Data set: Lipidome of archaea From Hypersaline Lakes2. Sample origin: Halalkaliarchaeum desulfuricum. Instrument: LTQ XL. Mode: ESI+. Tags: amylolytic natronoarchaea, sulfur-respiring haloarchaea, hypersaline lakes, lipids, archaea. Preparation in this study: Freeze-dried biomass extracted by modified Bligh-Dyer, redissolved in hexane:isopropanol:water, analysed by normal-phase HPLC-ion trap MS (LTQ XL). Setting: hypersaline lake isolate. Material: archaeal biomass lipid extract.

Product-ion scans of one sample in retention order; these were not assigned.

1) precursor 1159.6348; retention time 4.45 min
#|Peak m/z|int
1|233.2383|772
2|262.1098|570
3|291.1381|585
4|299.8548|600
5|328.7286|856
6|348.6955|498
7|349.4313|526
8|386.7443|663
9|407.3364|616
10|465.1801|485
11|474.0464|571
12|502.8166|505
13|523.3790|607
14|531.9501|867
15|540.8162|640
16|561.0917|977
17|589.6161|488
18|599.1119|516
19|614.5070|468
20|618.9160|468
21|677.2294|708
22|705.8313|630
23|730.5357|482
24|732.7426|524
25|735.9265|448
26|772.7034|528
27|788.8637|653
28|790.7001|1000
29|793.4616|689
30|846.6310|834
31|848.7462|524
32|888.7821|464
33|938.5264|457
34|962.7674|604
35|964.8587|486
36|1139.3518|592

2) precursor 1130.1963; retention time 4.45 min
#|Peak m/z|int
1|233.1867|850
2|270.7535|482
3|291.2250|839
4|299.7019|1000
5|349.1807|634
6|357.9495|406
7|386.9505|699
8|406.8941|397
9|444.9780|797
10|465.2892|938
11|473.8132|746
12|498.5115|425
13|502.9722|617
14|523.1129|569
15|532.0473|771
16|561.2574|989
17|589.7535|519
18|614.5292|671
19|656.6965|447
20|672.6004|392
21|674.4892|405
22|677.0313|503
23|705.8714|550
24|732.7103|440
25|735.1705|718
26|788.6623|591
27|790.6476|579
28|793.0557|398
29|846.6863|597
30|879.9023|433
31|904.7570|393
32|906.9268|490
33|966.9805|543
34|1063.6107|410
35|1126.9766|725
36|1128.0364|701

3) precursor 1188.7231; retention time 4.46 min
#|Peak m/z|int
1|261.9958|500
2|291.3569|816
3|328.6575|617
4|349.2923|619
5|357.6531|838
6|386.8397|593
7|407.0896|743
8|425.3781|418
9|473.7827|607
10|482.3654|702
11|498.5281|460
12|502.9503|852
13|523.4888|459
14|531.8060|432
15|540.5167|421
16|560.9047|459
17|590.2658|688
18|614.6685|467
19|619.0190|463
20|656.7403|634
21|705.8903|457
22|730.5876|407
23|732.6464|476
24|788.4808|773
25|790.7083|468
26|822.5689|448
27|849.7741|406
28|888.4488|490
29|904.7817|451
30|906.7072|476
31|946.8081|466
32|964.7684|599
33|965.9450|472
34|1022.7682|489
35|1080.8447|496
36|1185.9617|1000

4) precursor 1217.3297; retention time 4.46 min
#|Peak m/z|int
1|291.1117|1000
2|299.8688|460
3|349.3325|464
4|386.7460|493
5|415.7576|510
6|445.0174|828
7|465.2432|568
8|473.9250|524
9|482.3850|405
10|502.9509|508
11|532.1393|557
12|540.0770|402
13|556.5808|379
14|590.2578|584
15|614.5045|559
16|657.2165|514
17|674.7294|350
18|677.1757|850
19|705.7819|485
20|706.5439|517
21|730.6449|383
22|732.7161|383
23|793.0746|490
24|846.7977|381
25|848.8273|500
26|888.7266|364
27|906.6642|617
28|907.8404|426
29|909.9783|368
30|964.9214|707
31|1022.8406|367
32|1079.8115|591
33|1138.9833|362
34|1179.1489|414
35|1180.0833|666
36|1197.0402|387

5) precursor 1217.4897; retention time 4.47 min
#|Peak m/z|int
1|270.8253|605
2|291.0847|1000
3|328.6697|507
4|349.1590|473
5|357.9859|525
6|386.8983|544
7|416.4029|554
8|435.7521|471
9|465.4184|812
10|523.1650|541
11|532.0136|651
12|560.6553|434
13|590.1826|694
14|598.3542|589
15|614.5142|604
16|619.2465|677
17|647.9498|550
18|654.6708|403
19|656.4650|719
20|674.7336|506
21|732.5259|510
22|733.6928|408
23|788.5612|497
24|789.7324|404
25|790.8607|704
26|793.4525|491
27|846.7654|666
28|848.4652|814
29|850.8122|396
30|880.5345|435
31|904.9251|479
32|906.8974|779
33|1022.9202|495
34|1025.5010|395
35|1080.9844|544
36|1138.9219|559

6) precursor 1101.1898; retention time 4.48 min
#|Peak m/z|int
1|233.2314|1000
2|291.2559|816
3|308.3217|410
4|349.2486|484
5|386.9106|549
6|407.2803|843
7|416.0997|439
8|444.8575|548
9|465.2831|557
10|473.8042|682
11|502.7733|722
12|503.6133|432
13|523.3236|555
14|532.6926|426
15|581.3589|410
16|590.2721|523
17|616.4269|450
18|619.0737|740
19|647.8161|421
20|672.6260|400
21|674.7133|426
22|677.1232|986
23|705.7566|563
24|730.5424|645
25|732.7330|568
26|734.9805|578
27|764.1047|506
28|788.7165|406
29|790.5641|521
30|793.4868|401
31|830.6902|417
32|846.8232|692
33|904.7252|410
34|905.5377|452
35|962.9001|658
36|1022.8965|397

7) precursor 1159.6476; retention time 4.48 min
#|Peak m/z|int
1|233.2623|548
2|270.7604|608
3|290.7314|505
4|349.2652|832
5|407.1919|542
6|415.8929|625
7|424.4977|559
8|444.9293|660
9|465.2616|1000
10|482.4861|573
11|503.0344|865
12|532.1253|720
13|560.8427|805
14|589.8986|822
15|599.5555|607
16|616.6442|438
17|619.2549|888
18|656.8137|442
19|672.4652|608
20|674.7220|481
21|676.8651|980
22|706.2679|556
23|772.7418|508
24|788.7175|499
25|790.7994|499
26|793.1227|740
27|846.7482|944
28|848.8157|436
29|904.7582|640
30|906.6611|743
31|908.9221|459
32|938.2436|655
33|965.1580|598
34|1080.9358|480
35|1082.0959|551
36|1157.6475|610

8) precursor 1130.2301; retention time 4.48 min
#|Peak m/z|int
1|233.2325|710
2|270.7612|579
3|291.0993|1000
4|328.7554|691
5|349.1654|661
6|357.8390|472
7|386.8429|464
8|407.1506|662
9|415.7660|448
10|465.3100|774
11|473.9669|962
12|498.4194|358
13|523.1620|766
14|531.8127|852
15|561.1120|656
16|590.4714|365
17|598.6467|396
18|614.4849|533
19|648.0110|409
20|672.6803|688
21|674.6841|686
22|676.9836|649
23|730.6676|587
24|732.6815|466
25|734.9622|641
26|788.4393|656
27|790.5386|545
28|830.7194|499
29|846.7638|500
30|848.8036|404
31|904.8118|427
32|906.7701|550
33|907.8459|457
34|965.6519|353
35|1022.8360|450
36|1127.8933|770

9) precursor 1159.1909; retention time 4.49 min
#|Peak m/z|int
1|233.1886|688
2|270.7176|686
3|291.1109|852
4|349.3168|450
5|357.6595|882
6|387.2502|487
7|407.4151|443
8|444.8289|576
9|465.4345|495
10|482.5084|490
11|502.5323|432
12|531.8277|826
13|556.5426|540
14|561.2688|1000
15|598.7601|478
16|619.0859|829
17|648.2418|546
18|656.6138|484
19|674.7075|513
20|705.9397|863
21|714.6887|603
22|730.6285|468
23|732.6187|762
24|735.0950|584
25|772.8559|497
26|792.8950|458
27|822.5663|539
28|830.6954|496
29|846.6609|632
30|848.6185|725
31|849.8488|489
32|850.9739|440
33|905.9014|435
34|906.8847|561
35|909.3606|472
36|1138.6289|602

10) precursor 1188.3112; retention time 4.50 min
#|Peak m/z|int
1|262.1834|445
2|308.2379|401
3|328.6693|593
4|349.1890|551
5|357.7473|677
6|407.1603|702
7|415.9233|490
8|424.3808|507
9|465.2695|660
10|482.4138|377
11|523.2839|654
12|532.0644|579
13|560.7577|392
14|561.5801|398
15|590.1057|611
16|614.5758|474
17|619.2766|1000
18|656.7163|540
19|672.5856|555
20|674.7443|441
21|676.9946|449
22|706.2813|407
23|714.6824|453
24|730.6640|616
25|788.6104|574
26|790.6835|682
27|793.0837|543
28|830.2855|388
29|846.8391|731
30|848.6997|788
31|906.7759|505
32|964.9073|523
33|966.9904|415
34|1138.9841|403
35|1184.9363|825
36|1185.9670|469

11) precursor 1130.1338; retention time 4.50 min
#|Peak m/z|int
1|291.1166|1000
2|308.2974|308
3|349.3759|301
4|357.6514|394
5|386.7186|550
6|416.0271|487
7|444.8889|379
8|465.5118|501
9|473.7215|507
10|482.5436|302
11|502.9756|336
12|523.4708|454
13|532.0878|315
14|540.6490|315
15|561.1121|400
16|581.4616|285
17|589.9060|407
18|647.9548|456
19|656.4660|298
20|672.6011|445
21|674.5792|361
22|676.8061|315
23|706.1236|464
24|730.6697|463
25|732.6486|388
26|763.9508|454
27|788.6343|422
28|790.7260|397
29|848.4594|609
30|904.6485|396
31|906.7195|633
32|909.5134|291
33|963.8943|307
34|964.8992|302
35|1127.0740|355
36|1128.1161|272

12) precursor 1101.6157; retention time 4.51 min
#|Peak m/z|int
1|233.0623|770
2|291.2084|1000
3|328.6802|404
4|349.0641|546
5|386.8893|424
6|407.4196|365
7|415.7637|642
8|465.3262|719
9|474.1621|638
10|482.3986|403
11|503.0068|566
12|523.3133|381
13|532.1069|600
14|561.0198|445
15|561.7978|373
16|590.0826|914
17|598.5256|380
18|614.4918|478
19|618.8902|522
20|619.6985|406
21|648.1904|663
22|672.5080|475
23|674.6421|359
24|677.0651|526
25|706.2362|780
26|730.6732|361
27|732.6854|534
28|764.1367|375
29|788.6349|640
30|790.6774|390
31|793.1646|486
32|846.8409|435
33|880.5362|462
34|906.6248|406
35|964.7725|483
36|1099.9628|465

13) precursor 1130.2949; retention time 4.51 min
#|Peak m/z|int
1|233.1887|884
2|270.8145|812
3|291.1741|621
4|347.4210|453
5|349.3984|434
6|386.7192|754
7|407.2480|548
8|415.6822|385
9|444.9181|649
10|464.9097|439
11|474.2485|405
12|483.5456|405
13|498.4620|403
14|503.1003|776
15|531.9221|431
16|540.4393|416
17|556.5244|544
18|561.1105|906
19|598.4774|500
20|614.3502|531
21|618.9389|554
22|648.1166|839
23|672.5871|634
24|674.6412|479
25|677.1712|828
26|706.1017|1000
27|730.6611|501
28|735.1572|687
29|790.5939|503
30|821.8843|469
31|848.7716|588
32|904.6360|500
33|906.7527|448
34|907.7762|463
35|1023.9941|382
36|1128.1177|417

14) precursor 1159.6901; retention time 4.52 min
#|Peak m/z|int
1|233.2092|444
2|291.2505|1000
3|299.6760|488
4|328.9407|414
5|349.2676|614
6|386.7542|573
7|415.9401|676
8|465.4377|627
9|473.9348|534
10|482.3284|395
11|503.0122|529
12|523.3032|363
13|531.9394|752
14|556.3932|442
15|560.9813|454
16|589.8185|469
17|614.6113|554
18|619.0802|593
19|648.5920|468
20|656.5970|359
21|672.3580|435
22|677.0950|682
23|730.6071|854
24|732.6584|628
25|772.5786|355
26|790.6928|517
27|793.0051|360
28|822.2220|397
29|846.7692|583
30|848.7669|545
31|879.9103|355
32|906.8425|581
33|946.9504|362
34|964.7740|406
35|1078.7185|369
36|1138.9077|471

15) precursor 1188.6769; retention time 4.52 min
#|Peak m/z|int
1|291.0194|426
2|328.8661|530
3|349.2589|854
4|406.8815|723
5|424.3660|449
6|445.0778|1000
7|465.1565|579
8|474.1848|441
9|482.4146|399
10|502.9227|862
11|532.0733|422
12|556.5461|476
13|560.9633|542
14|619.0332|844
15|648.6112|463
16|672.5953|429
17|674.7083|396
18|676.8480|411
19|706.0934|856
20|732.6821|652
21|735.0623|421
22|788.7814|391
23|790.7047|479
24|822.9410|379
25|846.7034|576
26|850.8496|431
27|880.2452|514
28|904.7170|460
29|906.7774|551
30|938.9832|418
31|962.8852|524
32|964.7136|509
33|1022.8878|433
34|1053.9995|400
35|1136.9463|373
36|1185.8724|620

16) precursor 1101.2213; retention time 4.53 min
#|Peak m/z|int
1|233.1248|925
2|262.1248|714
3|291.1704|763
4|328.7184|391
5|349.1788|842
6|357.6948|412
7|415.6769|496
8|444.8008|441
9|465.3991|956
10|500.4117|409
11|503.1619|756
12|531.8912|500
13|560.7874|539
14|590.1844|1000
15|598.4191|560
16|614.4175|508
17|616.6166|467
18|619.0705|654
19|648.0035|636
20|672.6150|462
21|674.5993|626
22|677.3190|832
23|705.6870|385
24|715.9289|417
25|730.6584|617
26|733.7991|438
27|734.8931|397
28|788.7727|434
29|793.2072|381
30|822.1505|646
31|846.6577|422
32|848.7315|433
33|904.8030|707
34|966.7297|420
35|1062.8765|409
36|1080.8992|533

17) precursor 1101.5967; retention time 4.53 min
#|Peak m/z|int
1|233.2019|776
2|262.0696|820
3|291.2566|921
4|328.8821|526
5|349.0630|737
6|386.7760|657
7|407.2391|609
8|415.9592|942
9|445.0780|750
10|465.4061|1000
11|473.6649|528
12|474.7447|563
13|503.0180|732
14|523.1451|626
15|532.0379|645
16|556.5642|398
17|561.0170|429
18|589.8903|442
19|614.5175|403
20|616.5704|373
21|619.0438|679
22|672.5579|615
23|674.7538|419
24|676.8090|370
25|677.7864|545
26|706.0618|483
27|730.5690|707
28|763.7687|384
29|772.7642|436
30|790.8613|597
31|793.1816|561
32|821.8867|406
33|848.8182|558
34|904.7557|363
35|908.9529|369
36|1099.8834|595

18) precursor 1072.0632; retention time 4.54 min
#|Peak m/z|int
1|233.2369|1000
2|262.3012|471
3|291.0674|795
4|299.7311|521
5|319.8091|403
6|349.2922|466
7|386.6714|574
8|407.3995|535
9|415.7583|491
10|440.4116|334
11|444.9431|670
12|465.3632|447
13|474.2894|512
14|503.2253|401
15|540.3870|366
16|561.0610|401
17|589.8618|390
18|598.3777|330
19|614.4810|418
20|647.7639|454
21|672.6378|588
22|676.9458|415
23|730.5927|534
24|732.8087|544
25|735.4695|360
26|764.1589|507
27|788.6761|338
28|790.6995|438
29|793.3691|333
30|846.7593|377
31|848.8245|328
32|851.7115|347
33|906.6595|601
34|918.1766|323
35|1004.8152|328
36|1069.7683|401

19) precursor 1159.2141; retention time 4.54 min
#|Peak m/z|int
1|233.1009|928
2|270.8063|489
3|290.9958|1000
4|299.8027|494
5|349.1094|638
6|358.3881|520
7|366.4069|435
8|416.0991|466
9|424.2274|613
10|465.4760|564
11|474.1064|532
12|502.9031|953
13|523.2451|487
14|532.0263|633
15|556.5538|605
16|560.9006|583
17|590.2805|658
18|614.5221|530
19|619.2790|817
20|647.8724|858
21|648.6520|759
22|677.1083|870
23|714.4558|471
24|730.5513|489
25|732.5484|584
26|764.0450|468
27|788.6655|710
28|790.7252|500
29|851.0231|474
30|909.1396|853
31|938.7979|589
32|964.6927|597
33|1064.1096|468
34|1121.8505|441
35|1138.8977|536
36|1139.7963|461

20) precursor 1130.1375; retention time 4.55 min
#|Peak m/z|int
1|233.1567|584
2|241.7437|313
3|291.1257|1000
4|349.2151|385
5|357.6510|401
6|386.7788|427
7|407.3477|375
8|416.0010|403
9|465.2394|738
10|473.8087|625
11|503.0266|680
12|522.6901|267
13|532.1033|288
14|556.6559|279
15|558.5356|278
16|560.8632|627
17|589.9438|465
18|598.6039|387
19|614.6883|339
20|616.2099|412
21|647.8454|317
22|674.6569|409
23|676.9988|541
24|706.0238|386
25|714.5503|342
26|715.6900|325
27|730.7026|470
28|790.7644|324
29|793.2875|490
30|846.6337|465
31|848.7618|512
32|851.0381|343
33|904.6791|329
34|906.8192|431
35|964.8555|473
36|1128.0419|320

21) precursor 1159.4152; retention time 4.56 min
#|Peak m/z|int
1|233.2224|691
2|291.0246|1000
3|299.8768|577
4|349.3584|849
5|357.7332|832
6|407.3159|635
7|424.3470|427
8|425.3872|609
9|444.8918|525
10|464.8757|609
11|474.2438|868
12|502.7990|851
13|523.3293|579
14|531.9443|456
15|540.2874|585
16|541.5322|428
17|561.0253|900
18|590.0792|801
19|598.4023|625
20|619.0165|505
21|656.5463|424
22|672.4975|671
23|674.5574|430
24|676.8872|515
25|705.5927|424
26|730.6443|580
27|735.1347|611
28|793.6162|437
29|846.6646|563
30|847.8610|497
31|848.7604|747
32|904.6983|628
33|906.8745|864
34|909.5146|514
35|962.7637|472
36|964.7539|475

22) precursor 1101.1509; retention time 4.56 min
#|Peak m/z|int
1|233.2261|994
2|291.3445|664
3|328.3477|578
4|349.2744|1000
5|357.7217|545
6|386.8353|588
7|407.2322|414
8|445.0349|763
9|465.4135|541
10|474.0258|692
11|482.4937|339
12|498.5283|350
13|503.1364|492
14|532.0828|732
15|540.4886|365
16|556.5119|434
17|589.8226|339
18|590.4900|445
19|614.5157|435
20|619.0230|628
21|648.0167|552
22|672.6884|558
23|674.6552|387
24|677.2229|609
25|706.8251|419
26|730.5995|378
27|735.0797|595
28|764.0979|366
29|788.7828|380
30|790.6042|350
31|793.7484|372
32|848.7731|348
33|907.8914|423
34|908.7827|383
35|964.8406|355
36|1080.9507|367

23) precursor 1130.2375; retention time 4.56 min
#|Peak m/z|int
1|233.1897|752
2|262.1833|386
3|291.1910|840
4|320.2020|324
5|328.7308|1000
6|349.0479|890
7|358.2609|376
8|407.2854|518
9|415.9737|576
10|444.8812|393
11|465.4684|559
12|502.8611|571
13|531.7841|542
14|556.5813|457
15|558.4711|323
16|561.0260|629
17|589.8947|734
18|614.6662|632
19|619.0093|427
20|656.7667|394
21|672.4986|512
22|674.6506|529
23|677.1466|413
24|706.0427|499
25|714.5853|393
26|730.7206|400
27|732.7161|604
28|735.1757|470
29|764.2869|865
30|772.7492|460
31|788.7204|510
32|790.6724|537
33|846.5494|582
34|850.9681|391
35|938.1723|562
36|1022.9177|338

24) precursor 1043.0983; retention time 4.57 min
#|Peak m/z|int
1|233.2555|922
2|270.7352|772
3|291.1534|1000
4|328.1161|346
5|328.8408|661
6|349.2408|560
7|407.3403|593
8|415.8497|513
9|444.9504|573
10|465.1980|765
11|474.0484|477
12|498.4346|292
13|502.7421|697
14|523.2114|422
15|532.1415|672
16|556.7057|321
17|561.1116|783
18|589.9302|335
19|590.7791|448
20|614.6085|363
21|619.1813|585
22|647.8550|615
23|672.5638|453
24|674.6595|408
25|677.0414|465
26|706.0507|406
27|714.7382|338
28|730.7321|399
29|788.6581|452
30|789.7007|369
31|790.7455|443
32|793.9109|416
33|822.0946|309
34|851.4426|333
35|962.7334|288
36|1022.8912|304

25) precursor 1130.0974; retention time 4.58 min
#|Peak m/z|int
1|233.1357|859
2|291.0181|1000
3|328.6929|529
4|415.7213|434
5|425.2737|575
6|444.7646|604
7|465.0878|856
8|474.0013|367
9|498.4773|425
10|502.9656|524
11|523.4106|373
12|531.8714|767
13|560.9305|782
14|589.8419|462
15|614.5692|782
16|616.7361|456
17|618.8810|636
18|648.0111|943
19|656.6644|545
20|672.7747|538
21|674.2589|497
22|715.6403|378
23|730.6064|484
24|732.6483|375
25|735.2102|558
26|772.5945|490
27|788.7185|564
28|793.1505|686
29|822.0167|626
30|846.8693|519
31|848.7734|663
32|888.8723|726
33|904.5681|817
34|962.4793|491
35|964.9173|440
36|1128.0789|402

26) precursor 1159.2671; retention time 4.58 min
#|Peak m/z|int
1|233.1177|516
2|291.3221|813
3|349.1614|486
4|386.7521|531
5|407.0669|800
6|415.6741|493
7|444.9410|442
8|465.4018|452
9|474.0777|1000
10|502.7954|559
11|532.1603|492
12|540.3171|364
13|561.2260|475
14|614.4164|303
15|648.0803|853
16|672.6020|377
17|676.7762|448
18|706.1128|470
19|715.7748|311
20|730.5615|563
21|732.6993|442
22|734.7211|338
23|773.6854|329
24|788.6485|540
25|790.6653|580
26|822.3943|426
27|830.8318|490
28|846.5665|404
29|851.1249|470
30|904.8036|562
31|906.8099|562
32|909.0437|476
33|962.8300|366
34|1022.8452|502
35|1078.8267|459
36|1081.1792|387

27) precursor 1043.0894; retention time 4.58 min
#|Peak m/z|int
1|233.1520|1000
2|262.1220|259
3|291.1855|865
4|299.8832|436
5|349.2773|538
6|357.9454|530
7|386.8770|476
8|407.3470|536
9|415.6959|339
10|444.7958|422
11|465.1995|548
12|473.8293|366
13|482.4545|294
14|503.0603|669
15|523.4656|288
16|531.9952|420
17|561.0631|622
18|590.1562|453
19|598.6747|272
20|616.5731|284
21|618.8098|385
22|619.6439|273
23|647.9980|387
24|656.5678|263
25|672.5743|420
26|674.6436|312
27|676.8206|341
28|706.1554|447
29|732.7048|360
30|764.1046|284
31|788.6200|398
32|793.0012|282
33|846.6872|328
34|851.0912|256
35|906.6751|318
36|962.7604|282

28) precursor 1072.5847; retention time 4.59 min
#|Peak m/z|int
1|233.2671|940
2|262.0951|564
3|270.8169|749
4|291.1954|984
5|349.1329|672
6|357.6741|596
7|387.2612|489
8|407.3006|673
9|444.9927|892
10|465.3002|987
11|473.9398|1000
12|482.3390|665
13|503.0564|806
14|532.1798|646
15|556.5030|450
16|561.2532|703
17|589.8070|403
18|616.5987|438
19|619.1220|817
20|647.5154|442
21|672.4679|580
22|674.6264|544
23|677.2223|474
24|706.0535|414
25|732.5053|711
26|764.4666|586
27|772.6622|418
28|788.5551|646
29|790.7404|494
30|822.2000|465
31|848.7632|685
32|880.2365|452
33|888.6819|452
34|906.8824|551
35|965.0227|513
36|1069.9253|422

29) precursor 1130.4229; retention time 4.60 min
#|Peak m/z|int
1|233.2288|619
2|291.1399|749
3|328.8873|652
4|348.9049|629
5|386.6601|396
6|407.4229|480
7|425.4855|318
8|444.7762|577
9|465.2480|668
10|473.9410|1000
11|482.4594|330
12|502.9004|629
13|503.6583|587
14|523.2746|462
15|532.1262|337
16|556.4093|328
17|560.7940|376
18|561.6336|375
19|589.9924|664
20|598.4841|389
21|614.6277|317
22|647.9590|436
23|656.5834|325
24|672.6671|342
25|674.7007|449
26|706.0795|563
27|730.3624|383
28|734.9537|443
29|764.2255|359
30|788.5590|439
31|846.5797|330
32|848.7170|650
33|906.7505|334
34|962.8181|395
35|1081.0231|418
36|1128.0896|478

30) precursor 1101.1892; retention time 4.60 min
#|Peak m/z|int
1|233.2134|888
2|291.1682|821
3|299.6849|845
4|349.1113|458
5|358.0052|1000
6|386.7736|619
7|407.3151|796
8|416.0433|501
9|444.8983|365
10|465.3946|503
11|473.9863|408
12|482.4988|528
13|523.4167|388
14|531.9126|507
15|541.5724|511
16|561.0323|759
17|589.8203|408
18|590.4881|537
19|614.5410|371
20|616.5646|670
21|618.9186|718
22|656.6346|372
23|672.5830|484
24|674.5043|382
25|677.0607|516
26|705.8770|818
27|714.5417|438
28|730.6306|366
29|732.7739|440
30|772.8028|371
31|788.5979|542
32|821.9400|469
33|846.6515|610
34|851.1888|497
35|964.8647|377
36|1022.6055|395

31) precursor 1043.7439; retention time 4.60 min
#|Peak m/z|int
1|233.1816|1000
2|262.1686|271
3|270.7398|427
4|291.1324|847
5|319.9554|257
6|328.8438|593
7|349.0234|679
8|357.8040|581
9|386.6722|497
10|407.3784|374
11|415.8331|459
12|444.9633|575
13|465.2468|485
14|474.5446|235
15|482.3559|296
16|498.5161|233
17|503.0855|427
18|523.4825|310
19|532.1270|423
20|540.5179|279
21|561.0515|519
22|590.0888|388
23|598.6032|336
24|614.5590|332
25|616.6190|248
26|619.1265|378
27|648.1856|729
28|672.5954|226
29|674.5836|211
30|706.1019|361
31|732.7097|272
32|735.1880|364
33|788.8422|331
34|846.4994|317
35|848.6476|237
36|904.7447|342

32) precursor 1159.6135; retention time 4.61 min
#|Peak m/z|int
1|241.7671|300
2|291.1850|1000
3|299.7188|861
4|308.2901|337
5|349.2477|562
6|367.2785|304
7|387.0272|423
8|407.2043|812
9|416.3557|394
10|425.4486|432
11|444.7227|331
12|465.3872|427
13|473.8891|578
14|482.3528|469
15|483.3505|351
16|503.1982|492
17|523.4142|463
18|556.5043|378
19|560.7540|463
20|590.2132|470
21|656.6463|332
22|672.5985|434
23|730.5928|312
24|732.6635|570
25|735.1548|792
26|763.9844|490
27|788.5625|430
28|790.6905|321
29|830.4690|463
30|846.7394|329
31|848.8383|705
32|850.9285|402
33|904.6299|416
34|906.8376|492
35|1022.9051|325
36|1158.0624|521

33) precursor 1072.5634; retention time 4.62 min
#|Peak m/z|int
1|233.1870|1000
2|291.0635|666
3|299.8381|530
4|328.6988|637
5|349.2565|412
6|357.7324|323
7|386.7118|377
8|407.2255|627
9|415.6798|310
10|425.3724|245
11|444.5277|434
12|465.2907|610
13|473.9214|638
14|483.4545|239
15|503.0020|547
16|531.8037|438
17|556.5712|254
18|561.0151|458
19|589.9482|268
20|614.6118|281
21|619.2025|369
22|647.9654|438
23|674.5931|325
24|677.2144|518
25|706.7629|238
26|732.7231|263
27|735.1617|274
28|764.1379|303
29|788.7004|475
30|790.6442|237
31|822.8062|237
32|846.6693|371
33|848.8615|233
34|851.0770|262
35|906.7298|234
36|1022.7956|235

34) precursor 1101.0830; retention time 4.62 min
#|Peak m/z|int
1|233.1916|576
2|291.3269|685
3|299.7954|566
4|328.8058|1000
5|349.2577|606
6|357.6770|675
7|386.9325|360
8|415.9603|643
9|425.5072|392
10|444.8286|577
11|465.2841|854
12|474.0261|994
13|498.4584|424
14|503.0115|856
15|523.4726|376
16|532.1187|733
17|540.5536|447
18|561.1441|391
19|590.1464|767
20|614.6912|499
21|619.6270|366
22|648.6109|528
23|672.5957|556
24|705.8719|413
25|706.5885|394
26|730.4559|497
27|732.6621|518
28|763.8133|362
29|764.8542|384
30|788.7253|530
31|793.2531|865
32|846.7982|433
33|848.6169|513
34|850.6533|368
35|906.4229|494
36|965.7939|389

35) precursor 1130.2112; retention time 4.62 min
#|Peak m/z|int
1|233.1335|640
2|261.9235|553
3|291.1379|966
4|328.7385|1000
5|349.1230|474
6|387.2772|461
7|407.2830|716
8|415.9036|461
9|444.8720|635
10|465.2551|610
11|503.3688|346
12|523.1578|718
13|532.2294|749
14|540.5966|473
15|558.4847|382
16|561.2601|712
17|598.5683|500
18|614.6255|510
19|619.0781|469
20|639.0341|515
21|672.4178|392
22|714.6909|414
23|732.6287|656
24|772.7103|470
25|790.7988|389
26|793.7085|386
27|830.7752|461
28|849.7941|426
29|888.8076|365
30|906.7520|730
31|909.2709|397
32|947.8216|377
33|1020.8916|400
34|1023.7468|406
35|1054.6726|340
36|1128.2063|415

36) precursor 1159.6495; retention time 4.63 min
#|Peak m/z|int
1|291.1883|871
2|319.9249|423
3|349.2512|540
4|357.4021|406
5|358.0477|452
6|406.9324|452
7|415.8170|670
8|425.0170|535
9|465.4774|700
10|474.0076|732
11|482.4329|416
12|483.5108|501
13|531.8013|630
14|556.4843|437
15|558.6052|358
16|560.9377|708
17|580.9108|359
18|590.0331|535
19|598.7263|412
20|614.5136|372
21|616.3909|447
22|619.1163|744
23|656.6277|355
24|657.4295|402
25|672.6062|1000
26|714.6984|460
27|730.5795|441
28|788.8093|402
29|790.7353|487
30|821.9202|610
31|848.9391|482
32|904.9622|512
33|906.6967|529
34|907.6353|375
35|962.8373|450
36|964.7543|500

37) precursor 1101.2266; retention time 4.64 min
#|Peak m/z|int
1|262.0120|615
2|291.3297|928
3|299.7040|942
4|328.8381|649
5|349.2653|779
6|357.8018|896
7|386.8922|918
8|407.3051|977
9|415.6846|491
10|444.7897|471
11|465.1888|591
12|474.0698|833
13|502.9698|1000
14|523.2505|827
15|531.9028|900
16|556.5281|461
17|560.9360|808
18|589.9511|671
19|614.4880|572
20|619.0430|944
21|647.9515|643
22|672.7192|484
23|675.6856|458
24|706.2210|605
25|732.7148|778
26|763.9820|615
27|788.7244|756
28|822.4873|455
29|846.9019|480
30|848.7424|572
31|904.7574|528
32|964.8144|443
33|1004.9749|518
34|1022.9642|470
35|1025.4871|488
36|1080.8951|443

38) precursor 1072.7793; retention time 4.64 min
#|Peak m/z|int
1|233.1598|1000
2|262.1212|293
3|291.0497|686
4|299.8672|483
5|328.6923|635
6|349.3663|380
7|357.8643|523
8|386.7399|562
9|407.1521|578
10|415.4798|255
11|444.8031|397
12|465.4656|291
13|474.1127|544
14|482.4514|297
15|483.5583|247
16|503.0541|826
17|532.1067|496
18|558.5668|284
19|561.1400|565
20|590.0618|605
21|614.5688|300
22|616.6256|315
23|618.9693|371
24|648.0753|414
25|674.5554|350
26|677.0610|351
27|705.9821|323
28|730.6631|268
29|732.6750|525
30|735.0154|403
31|788.7664|345
32|790.6364|318
33|793.1442|323
34|846.6876|331
35|850.9809|287
36|964.7722|338

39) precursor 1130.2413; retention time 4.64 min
#|Peak m/z|int
1|261.9666|306
2|270.7218|350
3|291.2165|844
4|328.8589|544
5|357.8232|544
6|386.6522|339
7|407.3277|555
8|415.8011|398
9|424.3729|309
10|444.8907|332
11|465.1805|1000
12|473.8577|522
13|498.3520|335
14|502.6656|443
15|532.1398|517
16|540.4838|321
17|556.6235|362
18|590.0113|376
19|647.8975|387
20|656.6038|368
21|672.5765|361
22|674.6591|350
23|677.6984|332
24|730.7112|449
25|732.7471|444
26|772.8060|379
27|788.6771|481
28|790.7504|326
29|792.9363|337
30|822.2199|355
31|846.6287|302
32|848.6685|576
33|904.7025|508
34|964.7178|456
35|1092.2860|384
36|1127.9268|403

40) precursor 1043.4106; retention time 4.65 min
#|Peak m/z|int
1|233.1827|1000
2|262.0544|312
3|270.7803|551
4|291.1184|860
5|328.7081|315
6|349.1817|359
7|407.1619|640
8|415.8521|387
9|424.4016|240
10|444.9423|501
11|465.2925|473
12|474.0746|687
13|483.5090|237
14|523.4014|302
15|532.0982|668
16|540.3387|235
17|541.4356|265
18|561.1190|466
19|589.9913|675
20|614.6100|361
21|616.5225|355
22|648.1000|475
23|656.6290|301
24|672.5750|362
25|676.7680|281
26|677.4158|313
27|706.3226|253
28|730.5574|359
29|735.1285|334
30|790.6993|257
31|846.7808|420
32|848.7794|261
33|904.6024|396
34|906.8239|309
35|946.8005|278
36|962.5520|292
